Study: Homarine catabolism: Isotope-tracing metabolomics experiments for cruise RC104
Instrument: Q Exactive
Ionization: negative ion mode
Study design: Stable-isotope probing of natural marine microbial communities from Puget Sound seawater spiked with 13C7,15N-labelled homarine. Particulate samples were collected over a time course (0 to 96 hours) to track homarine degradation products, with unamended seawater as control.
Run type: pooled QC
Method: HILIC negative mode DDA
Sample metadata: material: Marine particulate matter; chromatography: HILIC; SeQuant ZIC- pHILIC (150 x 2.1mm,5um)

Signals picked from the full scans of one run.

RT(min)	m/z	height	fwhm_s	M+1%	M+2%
3.34	87.007	1.5e4	72	-	-
3.34	147.019	1.3e4	7	-	-
3.36	169.928	2.6e4	8	-	-
3.36	153.018	1.6e4	48	-	-
3.36	126.952	1.6e4	33	-	-
3.38	236.124	1.7e4	79	-	-
3.38	265.157	1.5e4	129	-	-
3.40	186.113	4.8e4	23	-	-
3.40	211.912	4.4e4	17	-	-
3.40	281.248	1.8e4	133	-	-
3.40	231.134	1.7e4	32	-	-
3.40	212.876	1.3e4	17	-	-
3.43	325.184	2.5e4	32	-	-
3.43	61.004	1.4e4	23	-	-
3.43	178.017	1.4e4	30	-	-
3.45	145.013	1.5e4	22	-	-
3.45	474.285	1.3e4	34	-	-
3.47	160.014	1.2e4	45	-	-
3.49	215.055	2.0e4	48	-	-
3.49	289.093	1.6e4	33	-	-
3.49	191.055	1.5e4	24	-	-
3.55	136.990	5.1e4	27	-	-
3.55	148.923	4.4e4	22	-	-
3.55	132.019	1.5e4	41	-	-
3.57	157.086	4.6e4	26	-	-
3.57	268.924	1.2e4	28	-	-
3.59	150.921	4.4e4	23	-	-
3.59	186.078	2.0e4	9	-	-
3.59	99.007	1.5e4	43	-	-
3.62	93.044	8.7e4	30	-	-
3.62	211.786	1.2e4	15	-	-
3.64	109.065	1.2e4	45	-	-
3.67	173.045	2.4e4	36	-	-
3.67	138.038	2.0e4	26	-	-
3.67	250.036	1.7e4	21	-	-
3.67	312.011	1.5e4	99	-	-
3.67	211.066	1.3e4	15	-	-
3.68	82.028	7.0e4	8	-	-
3.68	92.024	5.4e4	6	-	-
3.68	65.013	5.3e4	5	-	-
3.68	121.051	4.2e4	9	-	-
3.68	134.035	4.0e4	11	-	-
3.68	80.915	4.0e4	129	-	-
3.68	110.035	2.9e4	11	-	-
3.68	65.997	2.8e4	12	-	-
3.68	134.071	1.7e4	17	-	-
3.68	74.023	1.6e4	23	-	-
3.68	119.060	1.5e4	25	-	-
3.68	99.924	1.2e4	57	-	-
3.68	144.056	1.2e4	18	-	-
3.70	136.050	3.5e4	17	-	-
3.70	105.935	3.4e4	64	-	-
3.70	138.940	1.4e4	51	-	-
3.70	109.005	1.2e4	16	-	-
3.73	130.040	5.2e4	10	-	-
3.73	133.051	4.5e4	6	-	-
3.73	107.043	4.4e4	9	-	-
3.73	131.035	3.9e4	10	-	-
3.73	108.019	1.2e4	17	-	-
3.77	134.046	4.4e4	27	-	-
3.79	211.279	5.2e4	7	-	-
3.79	213.011	4.2e4	14	-	-
3.79	212.237	3.7e4	7	-	-
3.79	187.108	3.2e4	26	-	-
3.81	71.012	1.5e4	8	-	-
3.83	112.970	1.3e4	25	-	-
3.86	337.330	1.2e4	60	-	-
3.88	122.023	9.7e4	23	-	-
3.88	61.009	1.4e4	17	-	-
3.88	357.061	1.4e4	29	-	-
3.90	145.051	7.1e4	13	-	-
3.90	133.051	3.8e4	8	-	-
3.90	178.026	1.7e4	30	-	-
3.90	146.071	1.4e4	31	-	-
3.90	145.086	1.2e4	56	-	-
3.94	159.029	1.9e4	21	-	-
3.94	186.113	1.9e4	12	-	-
3.94	160.971	1.7e4	26	-	-
3.96	153.055	1.7e4	47	-	-
3.96	182.930	1.4e4	43	-	-
3.99	171.067	2.7e4	13	-	-
3.99	163.061	2.5e4	21	-	-
3.99	95.024	2.4e4	21	-	-
3.99	258.146	1.5e4	45	-	-
3.99	177.077	1.3e4	18	-	-
3.99	97.028	1.3e4	53	-	-
4.01	118.040	2.8e4	20	-	-
4.01	355.187	1.7e4	14	-	-
4.01	212.026	1.7e4	14	-	-
4.01	212.123	1.7e4	43	-	-
4.01	201.076	1.5e4	31	-	-
4.03	111.007	1.5e4	26	-	-
4.07	211.279	5.3e4	8	-	-
4.07	217.119	3.7e4	30	-	-
4.07	155.001	3.4e4	21	-	-
4.07	61.036	2.0e4	8	-	-
4.09	160.953	1.5e4	13	-	-
4.09	170.996	1.2e4	52	-	-
4.12	95.984	1.2e4	12	-	-
4.14	211.279	4.6e4	10	-	-
